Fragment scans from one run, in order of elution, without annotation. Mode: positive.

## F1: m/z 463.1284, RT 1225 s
strong (>30%): 445.351 446.216 444.376
medium (5-30%): 403.394 405.398 297.147 255.046 309.325 418.989 427.486 420.203 389.377 391.306 375.396 404.495 308.376
weak (<5%): 431.267 428.511 333.233 209.048 407.270 236.993 371.203 435.383 400.790 377.659 349.287 364.251 318.354 406.331 334.188 197.030 165.199 373.010 123.024 365.319

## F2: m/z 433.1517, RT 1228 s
strong (>30%): 377.090 335.156 416.392
medium (5-30%): 279.092 321.018 171.086 215.078 271.178 222.990 398.377 244.968 154.068
weak (<5%): 415.359 159.002 226.992 381.347 399.413 193.015 187.090 322.930 243.244

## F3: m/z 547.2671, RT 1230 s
strong (>30%): 529.436 491.221 530.467 490.330 487.387
medium (5-30%): 489.135 293.158 528.560 459.279 511.277 319.147 318.160 538.969 425.490 485.410 317.308 417.309 517.053 441.390 429.261 306.137 463.180 532.283 415.369 341.383
weak (<5%): 221.107 512.417 403.228 164.865 515.336 304.084 294.088 501.565 179.177 292.247 455.069

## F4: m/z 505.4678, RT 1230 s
strong (>30%): 184.073
medium (5-30%): 264.229 376.178 198.973 462.250 148.145 358.924 446.287 128.953 167.980 302.966 194.842 486.226 168.968

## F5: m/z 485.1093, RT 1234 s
strong (>30%): 243.224 242.213 133.013
medium (5-30%): 351.166 467.389 244.180 169.000 147.011 333.163
weak (<5%): 187.025 335.259 466.359 468.472 151.064 279.110 285.276 427.305 139.058 122.992 441.363 424.443 303.246

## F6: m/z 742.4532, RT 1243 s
strong (>30%): 724.559 725.488 680.842 489.511 427.316 684.643 681.836 657.253 696.833
medium (5-30%): 721.294 670.392 658.284 683.914 712.683 514.596 433.362 682.858 699.848 687.492 488.566 486.664 644.594 501.571 502.493 639.267 487.697 698.354 544.521 736.615 686.608 441.295 694.262 461.181 554.502 706.784 627.656

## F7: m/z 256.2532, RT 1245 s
strong (>30%): 239.177 238.180 221.163 220.150
medium (5-30%): 219.170
weak (<5%): 164.091 150.058 171.070 157.074 129.084 128.003 237.295 143.129 199.130 139.101 135.997 110.024 125.049 185.178 149.125 124.075 123.011 142.049 114.100 115.018 137.041 165.054 151.092 172.219 186.116 95.034 138.090 140.102 96.031 135.054 83.082

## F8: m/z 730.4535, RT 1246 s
strong (>30%): 712.326 713.604 477.365 674.263 695.543 489.335 670.520 672.757 392.354 395.221 671.933 675.159 496.127
medium (5-30%): 645.060 420.030 618.510 632.693 540.314 449.342 700.999 625.331 604.448 589.658 647.631 668.610 646.138 614.792 184.054 545.584 219.179 699.224 587.131 582.750 685.612 476.439 694.431

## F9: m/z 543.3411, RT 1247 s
strong (>30%): 487.340 525.361 526.321
medium (5-30%): 485.358 501.380 483.306 411.343 535.016 315.066 496.545 469.437 185.094
weak (<5%): 313.250 508.456 327.301 290.098 513.520 507.558 505.420 458.078 500.361 443.254 471.399 253.261 316.213 468.198 459.323 285.279 441.424 511.434 428.350 527.070 264.331 309.266 233.179 482.255

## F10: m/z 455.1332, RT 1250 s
strong (>30%): 437.362 446.956 436.469
medium (5-30%): 438.475 213.216 395.359 315.190 397.416 297.342 375.324 419.444 399.362 199.124 191.154 285.244 409.435 398.319 382.460 223.167 348.693 305.334 383.321 381.378 412.450 425.406 367.344 341.228 307.303
weak (<5%): 337.309 325.197 339.390 205.173 281.230 243.178 362.915 420.412

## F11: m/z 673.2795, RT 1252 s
strong (>30%): 561.156 617.218
medium (5-30%): 505.094 331.085 387.148 673.279 198.992
weak (<5%): 275.022 349.097 239.047 449.031

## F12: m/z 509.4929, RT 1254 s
strong (>30%): 368.286 184.073
medium (5-30%): 155.010 449.213 133.086 411.099 255.251 367.283 397.793 315.734 103.849 496.514 257.761 465.434 385.868 182.933 340.181

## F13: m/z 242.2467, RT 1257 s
strong (>30%): 88.100 102.108 116.062 57.078
medium (5-30%): 100.062 83.084 158.148 223.191 205.263 149.088 197.086 74.045 140.089 131.076
weak (<5%): 225.232 111.071 107.135 97.084 135.039 194.999 89.099 187.131

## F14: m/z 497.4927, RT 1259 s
strong (>30%): 184.073 104.107
medium (5-30%): 481.042 185.077 409.329 479.333 128.953 364.019 105.110 365.020 243.251 171.149 242.252 441.186 345.817 134.885 474.455 361.224 265.011 121.850 300.223 167.111 155.040
weak (<5%): 356.341 123.093 193.988 342.843 239.216

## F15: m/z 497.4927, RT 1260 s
strong (>30%): 255.174 256.195 479.349 243.174 407.447 254.202 242.184
medium (5-30%): 244.294 480.297 409.406 437.355 441.330 465.512 184.047 230.219 423.406 238.185 488.498
weak (<5%): 440.141 311.178 442.274 439.170 395.239 325.189 438.298 425.396 324.281 469.385 413.395 245.137 462.391 195.025 239.221 367.278 481.220 235.183

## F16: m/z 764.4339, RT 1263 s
strong (>30%): 511.208 455.181
medium (5-30%): 276.200
weak (<5%): 579.674 510.052 705.526 511.914 708.494 666.707

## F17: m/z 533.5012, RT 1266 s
strong (>30%): 280.213 254.179
medium (5-30%): 263.159 245.198
weak (<5%): 533.500 515.484 516.468 219.128 237.131 474.397

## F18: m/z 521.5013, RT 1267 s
strong (>30%): 280.223
medium (5-30%): 242.193 263.187 245.149
weak (<5%): 503.371 504.424 461.334 485.439 486.357

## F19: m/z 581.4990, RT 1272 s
strong (>30%): 564.378 563.405 441.269 521.440 449.456 441.951
medium (5-30%): 302.216 522.401 484.317 461.410 523.428 303.226 493.392 508.998 184.171 296.216 442.738 525.428 545.768 524.423 518.232 393.404 480.774 481.510 549.513 507.389 365.398 455.416 451.402 465.497 552.382 482.416 509.703 405.245 409.492 500.199

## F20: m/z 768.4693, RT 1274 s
strong (>30%): 750.763 488.382 709.625 670.591 489.380 627.707 487.422 708.634
medium (5-30%): 751.670 711.551 183.978 433.283 432.294 712.640 585.659 733.455 746.595 725.356 750.110 710.508 724.635 704.625 626.471 613.492 480.378 745.600 336.217 220.169 681.595 456.499 416.171 666.571 667.482 532.213 465.552 564.393

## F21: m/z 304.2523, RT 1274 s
strong (>30%): 304.250
medium (5-30%): 287.237
weak (<5%): 147.114 170.017 177.926 171.205 92.098 141.112

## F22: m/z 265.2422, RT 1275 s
strong (>30%): 265.243
medium (5-30%): 246.230
weak (<5%): 95.085 109.101

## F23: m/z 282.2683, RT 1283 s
strong (>30%): 264.245 246.223
medium (5-30%): 265.242 247.216
weak (<5%): 222.219 180.116 245.251 185.123 166.096 149.083 142.076 170.115 150.143 151.099 165.128 225.186 176.215 184.144 156.102 182.107 190.215 164.148 157.066 128.035 135.045 143.093 199.158 163.131 136.042 171.137 167.153 114.008 152.089 138.154 123.057 137.109

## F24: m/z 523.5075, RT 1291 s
strong (>30%): 184.073 242.944 244.942
medium (5-30%): 243.941 185.076 104.107 505.355 486.229 243.101
weak (<5%): 276.843 98.065 128.953 197.838 311.144 222.965 401.105 107.944 125.904 151.068 335.232 90.903 160.799

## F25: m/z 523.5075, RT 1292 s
strong (>30%): 505.400 281.251 282.272
medium (5-30%): 463.414 506.506 184.071 280.324 486.328 485.487 465.356 449.455 391.410 487.426 365.379 264.252 433.462 243.250 435.389 491.495 265.301 245.260
weak (<5%): 467.274 464.365 244.250 185.072 462.770 407.346 447.535 247.258 507.283 393.280 242.240 389.386 443.477 351.322 382.470

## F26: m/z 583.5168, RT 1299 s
strong (>30%): 565.283 443.653 566.384 219.108 460.492 473.230
medium (5-30%): 486.339 304.335 523.411 509.449 522.293 280.240 483.386 547.435 521.277 342.169 505.689 266.806 474.217 287.285 524.190 562.926 525.470 341.311 554.361 397.349 540.370 435.402 498.417 463.404 269.283 409.133 395.318 539.537 312.031 453.250

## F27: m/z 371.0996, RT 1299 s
strong (>30%): 285.009 266.999 355.069
medium (5-30%): 195.036 281.051 299.061 149.045 116.968
weak (<5%): 333.185 268.978 339.038 91.057 268.950 135.080 334.187 223.064 167.057 123.041 324.271 223.093 268.260

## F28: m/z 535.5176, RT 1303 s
strong (>30%): 280.291 517.491 475.490 518.481 519.313 503.284 281.148 256.272
medium (5-30%): 493.122 476.359 499.481 461.347 403.352 254.231 405.354 447.543 417.505 364.364 184.077 500.435 489.466 263.290 448.458 282.305 299.052 245.276 415.196 341.281 433.431 363.345
weak (<5%): 419.413 431.471 279.268 321.288 463.416 307.305

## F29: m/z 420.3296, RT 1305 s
strong (>30%): 403.360 266.314 171.131
medium (5-30%): 402.733
weak (<5%): 401.492

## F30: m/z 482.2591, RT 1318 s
strong (>30%): 482.259 421.208 104.107 167.980
medium (5-30%): 184.073
weak (<5%): 439.219 421.268 125.000 185.991 342.176

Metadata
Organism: Homo sapiens
MS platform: LTQ Orbitrap Velos
Method: lipidomics, positive mode
Time: 7 hours
Treatment: MERS-CoV delta35 mutant infection
Material: Calu-3 2B4 cells
Dataset: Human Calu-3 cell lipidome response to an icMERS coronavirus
